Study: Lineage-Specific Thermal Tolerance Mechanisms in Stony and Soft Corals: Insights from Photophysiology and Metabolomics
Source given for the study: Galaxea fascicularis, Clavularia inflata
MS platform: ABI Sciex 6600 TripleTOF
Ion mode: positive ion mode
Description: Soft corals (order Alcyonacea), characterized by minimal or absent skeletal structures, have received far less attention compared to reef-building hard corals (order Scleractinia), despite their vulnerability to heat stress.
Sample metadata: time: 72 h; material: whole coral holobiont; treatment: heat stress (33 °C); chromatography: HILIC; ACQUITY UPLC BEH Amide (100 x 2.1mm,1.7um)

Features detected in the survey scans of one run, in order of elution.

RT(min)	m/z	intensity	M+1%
2.50	98.096	9.9e5	-
2.50	171.117	9.1e5	-
2.51	780.613	8.0e6	53
2.51	850.593	3.6e6	55
2.51	446.326	3.4e6	-
2.51	389.145	2.8e6	-
2.51	725.648	2.1e6	-
2.51	805.617	1.6e6	-
2.51	78.511	1.3e6	-
2.52	774.566	1.3e7	58
2.52	720.613	9.7e6	-
2.52	74.287	6.1e6	-
2.52	740.582	6.0e6	47
2.52	860.600	4.1e6	50
2.52	76.954	2.6e6	-
2.52	92.068	2.0e6	-
2.52	772.551	2.0e6	-
2.52	253.145	1.8e6	-
2.52	846.576	1.5e6	-
2.52	79.621	1.4e6	-
2.52	185.059	1.2e6	-
2.52	177.113	1.2e6	-
2.53	814.591	1.1e7	56
2.53	750.568	1.1e7	43
2.53	722.629	9.5e6	47
2.53	734.627	7.9e6	49
2.53	910.640	6.8e6	62
2.53	742.598	6.0e6	53
2.53	607.182	5.6e6	48
2.53	736.643	4.9e6	47
2.53	784.546	4.4e6	46
2.53	372.384	4.3e6	-
2.53	78.063	2.5e6	-
2.53	116.071	2.1e6	-
2.53	84.081	2.0e6	-
2.53	617.456	1.3e6	-
2.53	78.175	1.2e6	-
2.54	71.172	5.2e6	-
2.54	724.643	4.9e6	-
2.54	748.550	4.5e6	41
2.54	722.535	4.5e6	44
2.54	738.568	4.1e6	64
2.54	380.279	3.9e6	-
2.54	74.399	3.3e6	-
2.54	840.649	2.9e6	51
2.54	141.139	2.5e6	-
2.54	77.178	2.2e6	-
2.54	137.082	1.4e6	-
2.54	159.092	1.2e6	-
2.54	159.067	1.2e6	-
2.54	96.044	1.2e6	-
2.54	297.144	1.0e6	-
2.54	161.132	1.0e6	-
2.55	302.305	1.0e7	-
2.55	754.597	7.9e6	52
2.55	72.730	6.1e6	-
2.55	75.844	5.2e6	-
2.55	75.397	3.5e6	-
2.55	691.260	3.4e6	-
2.55	223.108	2.7e6	-
2.55	692.264	2.5e6	-
2.55	73.839	2.4e6	-
2.55	992.593	2.2e6	-
2.55	75.508	1.6e6	-
2.55	824.578	1.3e6	-
2.55	78.959	1.1e6	-
2.55	73.951	1.1e6	-
2.55	76.730	1.0e6	-
2.55	78.735	9.7e5	-
2.56	710.535	1.1e7	58
2.56	724.550	6.9e6	45
2.56	115.123	5.5e6	-
2.56	721.617	5.1e6	-
2.56	774.623	4.6e6	-
2.56	74.063	4.5e6	-
2.56	75.620	3.3e6	-
2.56	812.578	3.2e6	65
2.56	77.402	2.3e6	-
2.56	74.175	2.1e6	-
2.56	75.732	1.6e6	-
2.56	75.173	1.4e6	-
2.56	77.513	1.3e6	-
2.57	75.844	8.6e6	-
2.57	708.519	7.8e6	45
2.57	142.097	7.5e6	-
2.57	75.956	3.4e6	-
2.57	798.562	3.3e6	-
2.57	894.701	3.0e6	-
2.57	646.505	2.9e6	47
2.57	804.670	2.3e6	-
2.57	70.724	2.0e6	-
2.57	80.730	1.7e6	-
2.57	791.567	1.1e6	-
2.58	686.535	9.9e6	44
2.58	74.287	9.6e6	-
2.58	183.061	8.3e6	-
2.58	660.520	5.4e6	55
2.58	72.506	5.4e6	-
2.58	72.841	5.2e6	-
2.58	74.399	3.7e6	-
2.58	72.282	3.2e6	-
2.58	102.128	3.0e6	-
2.58	144.032	2.6e6	-
2.58	820.627	1.9e6	-
2.58	788.640	1.7e6	-
2.58	72.393	1.6e6	-
2.58	206.077	1.5e6	-
2.58	166.097	1.0e6	-
2.59	684.520	1.1e7	47
2.59	696.520	8.9e6	47
2.59	218.046	6.4e6	-
2.59	206.046	5.3e6	-
2.59	166.051	3.8e6	-
2.59	361.358	3.5e6	-
2.59	160.045	3.2e6	-
2.59	775.627	3.1e6	-
2.59	98.096	2.1e6	-
2.61	71.173	1.2e7	-
2.61	124.024	1.1e7	-
2.61	688.492	9.1e6	41
2.61	70.949	6.1e6	-
2.61	634.503	5.3e6	42
2.61	620.488	5.2e6	52
2.61	71.284	4.9e6	-
2.61	98.975	4.6e6	-
2.61	158.012	4.2e6	-
2.61	736.571	3.7e6	63
2.61	768.634	3.5e6	-
2.61	72.617	2.4e6	-
2.61	694.504	2.3e6	-
2.61	790.563	2.1e6	-
2.61	77.615	2.1e6	-
2.61	125.025	2.1e6	-
2.61	299.163	2.0e6	-
2.61	805.675	1.6e6	-
2.61	650.225	1.5e6	-
2.61	610.202	1.2e6	-
2.62	790.656	3.4e6	66
2.62	802.655	2.1e6	63
2.62	126.022	1.9e6	-
2.62	234.020	1.3e6	-
2.63	661.483	7.1e6	50
2.63	1002.614	6.5e6	59
2.63	167.048	5.9e6	-
2.63	672.521	5.8e6	49
2.63	838.640	3.7e6	-
2.63	740.601	3.5e6	59
2.63	71.060	3.2e6	-
2.63	385.274	2.8e6	-
2.63	143.036	2.3e6	-
2.63	172.087	1.3e6	-
2.63	97.991	1.3e6	-
2.64	762.624	9.7e6	46
2.64	738.624	7.9e6	46
2.64	282.191	5.3e6	-
2.64	674.477	4.8e6	29
2.64	662.418	4.7e6	-
2.64	752.639	3.0e6	59
2.64	345.242	2.5e6	-
2.64	670.503	2.3e6	-
2.64	766.564	1.8e6	-
2.64	773.612	1.8e6	-
2.64	848.586	1.6e6	-
2.64	740.546	1.3e6	-
2.65	988.599	7.8e6	63
2.65	130.159	7.2e6	-
2.65	686.476	4.4e6	-
2.65	647.467	3.7e6	62
2.65	760.608	3.0e6	56
2.65	361.275	2.6e6	-
2.65	108.399	1.8e6	-
2.65	155.085	1.8e6	-
2.65	800.642	1.7e6	-
2.65	758.593	1.5e6	-
2.65	230.140	1.4e6	-
2.66	285.221	1.2e7	24
2.66	267.211	8.1e6	29
2.66	746.593	7.2e6	58
2.66	615.441	6.9e6	43
2.66	132.102	6.4e6	-
2.66	712.572	5.8e6	42
2.66	990.615	5.6e6	47
2.66	70.608	5.6e6	-
2.66	830.588	5.6e6	48
2.66	70.384	4.4e6	-
2.66	608.468	4.2e6	-
2.66	201.164	4.1e6	-
2.66	997.527	3.8e6	55
2.66	816.574	3.6e6	44
2.66	601.208	3.4e6	-
2.66	108.512	3.4e6	-
2.66	660.460	3.4e6	-
2.66	995.514	3.3e6	68
2.66	582.451	3.2e6	-
2.66	108.288	3.2e6	-
2.66	169.101	3.1e6	-
2.66	187.148	2.6e6	-
2.66	70.719	2.6e6	-
2.66	357.242	2.6e6	-
2.66	777.493	2.3e6	-
2.66	731.565	2.3e6	-
2.66	168.081	2.2e6	-
2.66	779.507	2.1e6	-
2.66	70.495	2.1e6	-
2.66	108.623	2.0e6	-
2.66	377.268	2.0e6	-
2.66	1017.515	1.9e6	-
2.66	283.206	1.9e6	-
2.66	199.148	1.8e6	-
2.66	525.358	1.6e6	-
2.66	131.086	1.5e6	-
2.66	499.342	1.2e6	-
2.66	117.070	1.2e6	-
2.67	697.580	1.2e7	-
2.67	732.577	1.1e7	51
2.67	724.608	1.0e7	42
2.67	617.456	9.8e6	47
2.67	718.561	9.5e6	47
2.67	580.436	7.7e6	48
2.67	736.608	6.1e6	47
2.67	239.179	5.3e6	-
2.67	621.452	5.1e6	44
2.67	464.337	5.1e6	-
2.67	161.132	4.9e6	-
2.67	173.132	3.8e6	-
2.67	159.117	3.4e6	-
2.67	730.563	2.9e6	-
2.67	119.086	2.1e6	-
2.67	738.587	2.1e6	-
2.67	754.655	2.0e6	-
2.67	495.296	2.0e6	-
2.67	157.101	1.9e6	-
2.67	513.357	1.7e6	-
2.67	361.201	1.6e6	-
2.67	182.033	1.5e6	-
2.67	211.148	1.4e6	-
2.67	150.103	1.3e6	-
2.67	81.045	1.1e6	-
2.68	241.195	1.2e7	15
2.68	101.107	1.0e7	-
2.68	257.190	9.3e6	19
2.68	309.242	8.7e6	17
2.68	962.584	7.4e6	60
2.68	726.623	6.4e6	43
2.68	589.425	5.8e6	36
2.68	792.577	4.4e6	57
2.68	91.054	4.1e6	-
2.68	744.578	3.8e6	48
2.68	171.117	3.6e6	-
2.68	742.563	3.4e6	69
2.68	175.148	3.3e6	-
2.68	702.470	3.3e6	-
2.68	704.546	2.9e6	57
2.68	740.639	2.7e6	-
2.68	185.132	2.6e6	-
2.68	215.179	2.6e6	-
2.68	802.611	2.4e6	-
2.68	738.529	2.3e6	-
2.68	652.517	2.3e6	-
2.68	118.065	2.2e6	-
2.68	183.117	2.1e6	-
2.68	105.070	2.1e6	-
2.68	80.064	2.0e6	-
2.68	904.595	2.0e6	-
2.68	213.164	2.0e6	-
2.68	243.210	1.9e6	-
2.68	229.195	1.8e6	-
2.68	197.132	1.8e6	-
2.68	766.617	1.7e6	-
2.68	584.492	1.7e6	-
2.68	329.211	1.6e6	-
2.68	133.101	1.2e6	-
2.68	307.063	1.1e6	-
2.69	259.206	1.1e7	21
2.69	337.274	1.0e7	30
2.69	591.441	1.0e7	49
2.69	680.546	8.0e6	50
2.69	706.562	6.2e6	53
2.69	964.599	6.2e6	58
2.69	692.546	5.3e6	41
2.69	105.621	3.0e6	-
2.69	684.540	2.4e6	-
2.69	716.547	2.4e6	-
2.69	762.586	2.4e6	-
2.69	969.497	2.2e6	-
2.69	312.290	1.8e6	-
2.69	595.472	1.8e6	-
2.69	872.604	1.7e6	-
2.69	349.237	1.7e6	-
2.69	81.070	1.6e6	-
2.69	617.513	1.5e6	-
2.69	95.086	1.4e6	-
2.69	421.258	1.4e6	-
2.69	199.098	1.3e6	-
2.70	518.421	1.3e7	35
2.70	654.532	7.5e6	44
2.70	712.607	6.4e6	50
2.70	593.456	5.2e6	40
2.70	318.300	5.0e6	-
2.70	615.497	4.8e6	36
2.70	956.626	4.6e6	33
2.70	442.389	4.0e6	-
2.70	971.511	3.7e6	67
2.70	351.253	3.4e6	-
2.70	991.501	3.1e6	-
2.70	688.354	3.1e6	45
2.70	307.227	2.9e6	-
2.70	261.221	2.8e6	-
2.70	714.531	2.5e6	-
2.70	993.506	2.4e6	-
2.70	678.531	2.2e6	-
2.70	753.493	2.0e6	-
2.70	361.237	1.7e6	-
2.70	189.114	1.3e6	-
2.72	666.531	1.2e7	40
2.72	698.591	1.1e7	42
2.72	100.076	1.0e7	-
2.72	313.274	9.0e6	-
2.72	684.576	7.3e6	-
2.72	585.451	6.5e6	41
2.72	311.258	6.3e6	-
2.72	609.199	6.2e6	50
2.72	926.582	6.0e6	42
2.72	587.467	5.8e6	38
2.72	690.370	5.6e6	35
2.72	640.515	4.9e6	35
2.72	928.597	4.5e6	47
2.72	589.483	4.2e6	-
2.72	930.613	3.7e6	53
2.72	670.525	3.3e6	-
2.72	931.539	3.2e6	58
2.72	650.225	2.7e6	-
2.72	493.280	2.7e6	-
2.72	690.532	2.7e6	-
2.72	932.629	2.6e6	-
2.72	695.325	2.5e6	-
2.72	935.567	2.5e6	-
2.72	734.555	2.4e6	49
2.72	225.112	2.1e6	-
2.72	790.618	2.0e6	-
2.72	549.177	2.0e6	-
2.72	924.568	2.0e6	-
2.72	583.436	2.0e6	-
2.72	575.503	1.8e6	-
2.72	937.581	1.7e6	-
2.72	652.456	1.5e6	-
2.72	491.264	1.4e6	-
2.72	200.093	1.3e6	-
2.72	475.269	1.3e6	-
2.72	780.596	1.2e6	-
2.72	665.518	9.6e5	-
2.73	676.491	5.4e6	-
2.73	447.251	3.7e6	-
2.73	82.065	3.1e6	-
2.73	933.554	3.1e6	-
2.73	71.606	2.2e6	-
2.73	934.645	2.0e6	-
2.73	107.049	1.8e6	-
2.73	114.066	1.8e6	-
2.73	766.582	1.7e6	-
2.73	693.309	1.6e6	-
2.73	152.107	1.3e6	-
2.74	295.238	4.2e6	-
2.74	166.072	1.4e6	-
2.74	632.436	9.0e5	-
2.75	504.405	9.9e6	32
2.75	670.561	6.7e6	39
2.75	502.390	2.1e6	-
2.75	198.011	1.8e6	-
2.75	704.484	1.6e6	-
2.75	285.242	1.5e6	-
2.75	154.980	1.4e6	-
2.75	752.566	9.1e5	-
2.75	191.154	8.9e5	-
2.76	156.984	1.0e7	-
2.76	115.958	5.9e6	-
2.76	158.981	3.8e6	-
2.76	137.059	2.8e6	-
2.76	454.389	2.5e6	-
2.76	152.983	1.8e6	-
2.76	252.904	1.1e6	-
2.76	80.948	1.1e6	-
2.76	250.907	1.1e6	-
2.76	161.014	8.2e5	-
2.77	448.342	7.5e6	29
2.77	234.041	3.8e6	-
2.77	141.007	3.7e6	-
2.77	117.955	2.0e6	-
2.77	677.494	1.9e6	-
2.77	275.055	1.6e6	-
2.77	459.310	1.5e6	-
2.77	1008.587	9.3e5	-
2.78	472.342	9.0e6	32
2.78	476.374	5.8e6	27
2.78	143.004	1.9e6	-
2.78	631.436	1.3e6	-
2.78	662.475	1.2e6	-
2.78	172.170	8.8e5	-
2.78	284.047	8.7e5	-
2.78	162.066	8.0e5	-
